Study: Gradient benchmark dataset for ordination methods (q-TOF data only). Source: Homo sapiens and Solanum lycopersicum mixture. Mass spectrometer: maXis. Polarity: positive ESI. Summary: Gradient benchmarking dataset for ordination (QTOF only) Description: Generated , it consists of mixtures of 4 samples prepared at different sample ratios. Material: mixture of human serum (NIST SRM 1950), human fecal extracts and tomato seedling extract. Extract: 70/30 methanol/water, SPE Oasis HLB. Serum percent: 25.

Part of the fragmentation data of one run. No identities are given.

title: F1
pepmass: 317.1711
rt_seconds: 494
mz_array: [95.0816, 109.1006, 145.1032, 167.0365, 245.1053, 124.9890, 231.0894, 123.0100, 115.0557, 239.8845, 159.1188, 146.9938, 81.0691, 231.0387]
intensity_array: [1000, 683, 658, 575, 457, 449, 428, 403, 370, 363, 356, 298, 295, 288]

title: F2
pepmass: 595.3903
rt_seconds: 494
mz_array: [317.1768, 335.1883, 336.1962, 318.1829, 165.0900, 159.1007, 358.2058, 339.2932, 123.1129, 593.4286, 305.0500, 271.1331, 311.2906, 319.1833]
intensity_array: [1000, 550, 184, 157, 87, 59, 52, 39, 37, 36, 30, 30, 29, 27]

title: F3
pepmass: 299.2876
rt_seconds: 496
mz_array: [95.0844, 109.0999, 93.0689, 123.1153, 96.0851, 81.0670, 97.0990, 110.1022, 91.0528, 79.0515, 137.1310, 111.1163, 124.1197, 98.1048]
intensity_array: [1000, 333, 159, 121, 115, 60, 53, 53, 48, 45, 42, 29, 29, 23]

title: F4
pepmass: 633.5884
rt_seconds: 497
mz_array: [109.0993, 95.0839, 123.1154, 281.2839, 263.2728, 299.2944, 111.1145, 97.0994, 137.1308, 151.1481, 282.2870, 81.0676, 207.2116, 264.2759]
intensity_array: [1000, 904, 656, 562, 474, 375, 330, 295, 273, 172, 156, 143, 129, 106]

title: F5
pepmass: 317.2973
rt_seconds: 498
mz_array: [95.0842, 109.0994, 123.1148, 81.0676, 93.0680, 96.0869, 97.0994, 110.1024, 111.1148, 137.1344, 107.0842, 79.0543, 82.0691, 94.0730]
intensity_array: [1000, 762, 193, 153, 90, 82, 72, 67, 58, 55, 45, 35, 33, 24]

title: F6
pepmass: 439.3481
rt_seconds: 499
mz_array: [203.1780, 189.1631, 109.0990, 191.1789, 119.0849, 135.1148, 149.1303, 163.1477, 147.1158, 107.0833, 201.1624, 133.0973, 204.1816, 190.1663]
intensity_array: [1000, 696, 305, 215, 200, 198, 196, 193, 175, 174, 173, 167, 160, 153]

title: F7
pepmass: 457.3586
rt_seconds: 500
mz_array: [203.1793, 191.1778, 189.1635, 204.1841, 192.1826, 163.1452, 135.1149, 249.1856, 147.1152, 121.1010, 109.0993, 175.1458, 437.2855, 133.0997]
intensity_array: [1000, 605, 239, 205, 126, 121, 115, 111, 107, 100, 89, 88, 80, 75]

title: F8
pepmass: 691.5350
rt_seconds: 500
mz_array: [375.2496, 376.2527, 374.3029, 377.2605, 379.2842, 339.2914, 184.0723, 341.1578, 267.0659, 411.1908]
intensity_array: [1000, 234, 100, 68, 56, 36, 35, 33, 28, 25]

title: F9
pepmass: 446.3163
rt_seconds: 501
mz_array: [136.0739, 165.0535, 123.0428, 182.0807, 165.0916, 119.0459, 137.0759, 149.0946, 147.0432, 105.0676, 357.2014, 166.0592, 443.3387, 191.1128]
intensity_array: [1000, 911, 236, 209, 177, 154, 147, 146, 86, 83, 82, 81, 73, 67]

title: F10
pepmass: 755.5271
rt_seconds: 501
mz_array: [375.2499, 374.3027, 403.2811, 376.2536, 375.3063, 401.2654, 399.2500, 404.2846, 400.2553, 377.2575, 402.2642, 376.3066, 125.0202, 184.0716]
intensity_array: [1000, 761, 525, 236, 211, 147, 122, 108, 92, 42, 38, 36, 29, 26]

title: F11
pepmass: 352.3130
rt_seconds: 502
mz_array: [109.0994, 95.0847, 123.1159, 93.0686, 335.2910, 121.0999, 195.1743, 169.1574, 161.1329, 107.0825, 135.1163, 105.0693, 163.1472, 95.0485]
intensity_array: [1000, 988, 541, 505, 405, 387, 344, 309, 307, 286, 284, 260, 255, 244]

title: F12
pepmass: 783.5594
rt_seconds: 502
mz_array: [403.2811, 404.2848, 401.2640, 184.0722, 375.2479, 374.3018, 433.2563, 402.2674, 431.2372, 405.2845, 399.2481, 400.2548, 375.3028]
intensity_array: [1000, 291, 132, 78, 60, 51, 48, 39, 37, 35, 32, 25, 24]

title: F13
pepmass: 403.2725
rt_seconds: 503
mz_array: [121.1006, 343.2647, 116.9717, 133.9737, 248.9077, 175.1449, 341.2304, 118.9629, 93.0601, 137.0656, 145.1023, 117.0701, 263.9574, 115.9634]
intensity_array: [1000, 970, 721, 711, 604, 584, 538, 508, 503, 482, 462, 452, 442, 437]

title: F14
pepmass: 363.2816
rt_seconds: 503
mz_array: [133.0994, 119.0846, 105.0692, 145.1004, 173.1306, 285.2576, 147.1151, 189.1633, 161.1309, 135.1159, 121.0996, 187.1475, 159.1160, 203.1774]
intensity_array: [1000, 855, 812, 803, 763, 751, 730, 689, 558, 555, 542, 539, 530, 474]

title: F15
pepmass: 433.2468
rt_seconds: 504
mz_array: [373.2347, 151.0743, 374.2389, 93.0700, 121.0981, 191.1044, 95.0842, 107.0831, 165.0897, 135.1202, 152.0805, 311.3056, 169.0556, 171.0887]
intensity_array: [1000, 597, 299, 257, 240, 219, 202, 194, 168, 142, 122, 113, 110, 109]

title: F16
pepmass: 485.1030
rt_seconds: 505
mz_array: [227.0439, 225.0552, 301.0587, 321.2697, 224.0644, 300.0598, 185.1646, 160.0406, 180.9657, 303.0557, 223.0606, 182.9622, 174.9676, 159.1138]
intensity_array: [1000, 799, 727, 724, 650, 598, 578, 524, 521, 449, 422, 410, 404, 371]

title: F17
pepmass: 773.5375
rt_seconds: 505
mz_array: [403.2802, 393.2600, 404.2839, 394.2635, 401.2655, 395.2653, 343.2606, 405.2890, 333.2392, 402.2762]
intensity_array: [1000, 894, 228, 223, 115, 42, 39, 33, 24, 21]

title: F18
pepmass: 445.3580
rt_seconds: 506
mz_array: [165.0901, 203.1063, 166.0944, 137.0948, 177.0899, 189.0901, 217.1206, 191.1055, 149.0945, 204.1103, 231.1395]
intensity_array: [1000, 158, 107, 73, 39, 39, 27, 25, 25, 23, 20]

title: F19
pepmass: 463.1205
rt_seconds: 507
mz_array: [225.0436, 299.0612, 203.1061, 223.0625, 165.0897, 300.0623, 281.0518, 226.0427, 166.0975, 283.0310, 285.0079, 301.0599, 229.1217, 167.0559]
intensity_array: [1000, 886, 629, 532, 522, 337, 175, 159, 148, 123, 121, 120, 108, 108]

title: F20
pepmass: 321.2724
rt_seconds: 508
mz_array: [113.0586, 95.0467, 135.1162, 91.0516, 117.0707, 109.1027, 133.0969, 93.0666, 159.1180, 145.0999, 131.0817, 107.0858, 173.1343, 121.0605]
intensity_array: [1000, 363, 111, 108, 92, 85, 85, 76, 63, 59, 48, 47, 46, 42]

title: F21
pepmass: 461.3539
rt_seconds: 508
mz_array: [165.0898, 299.0624, 203.1054, 225.0434, 223.0647, 179.0684, 229.1197, 283.0324, 300.0633, 163.0715, 189.1273, 145.0999, 199.1086, 226.0471]
intensity_array: [1000, 877, 821, 811, 425, 256, 177, 146, 146, 142, 142, 135, 132, 122]

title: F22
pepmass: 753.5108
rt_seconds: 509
mz_array: [375.2499, 401.2653, 402.2691, 376.2532, 403.2798, 374.2992, 125.0189, 377.2552]
intensity_array: [1000, 909, 269, 224, 114, 42, 39, 22]

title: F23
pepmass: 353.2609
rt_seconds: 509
mz_array: [113.0584, 95.0469, 275.2356, 293.2481, 95.0857, 109.1007, 107.0479, 135.1149, 107.0822, 276.2384, 93.0669, 114.0607, 119.0830, 167.1400]
intensity_array: [1000, 428, 121, 103, 98, 80, 68, 66, 57, 48, 46, 45, 43, 41]

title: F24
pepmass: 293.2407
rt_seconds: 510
mz_array: [113.0583, 95.0484, 114.0619, 97.0555, 93.0691, 191.1821, 91.0516, 81.0635, 95.0832]
intensity_array: [1000, 357, 121, 68, 60, 54, 44, 42, 41]

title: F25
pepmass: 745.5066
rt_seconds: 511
mz_array: [375.2499, 393.2605, 376.2537, 394.2646, 377.2541, 395.2672, 125.0188, 333.2400]
intensity_array: [1000, 894, 255, 213, 32, 27, 26, 24]

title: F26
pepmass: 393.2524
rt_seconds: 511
mz_array: [333.2404, 131.0848, 251.1765, 145.0986, 91.0536, 273.0671, 199.0401, 375.1923, 125.0226, 334.2419, 160.9971, 225.0607, 195.0651, 185.0137]
intensity_array: [1000, 216, 203, 199, 191, 189, 179, 173, 166, 166, 162, 160, 158, 156]

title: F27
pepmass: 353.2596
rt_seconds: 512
mz_array: [113.0576, 95.0483, 275.2358, 107.0477, 114.0620, 293.2434, 95.0822, 107.0834, 96.0499, 121.1019, 131.0848, 105.0696, 79.0516, 91.0507]
intensity_array: [1000, 580, 179, 140, 131, 106, 90, 83, 57, 56, 56, 55, 49, 49]

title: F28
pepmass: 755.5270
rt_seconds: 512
mz_array: [375.2498, 403.2805, 376.2521, 404.2846, 401.2660, 377.2522, 125.0194, 405.2811]
intensity_array: [1000, 614, 246, 171, 39, 27, 27, 23]

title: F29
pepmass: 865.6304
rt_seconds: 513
mz_array: [485.3580, 403.2812, 486.3643, 484.3515, 483.3435, 404.2894, 321.2779, 227.1012, 487.3671, 484.2856]
intensity_array: [1000, 359, 289, 218, 143, 79, 74, 70, 45, 23]

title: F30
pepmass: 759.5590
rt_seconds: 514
mz_array: [403.2814, 404.2833, 379.2818, 375.2507, 184.0720, 376.2539, 401.2603, 405.2917, 380.2883, 393.2620, 378.2625]
intensity_array: [1000, 320, 155, 118, 112, 107, 64, 53, 48, 37, 36]
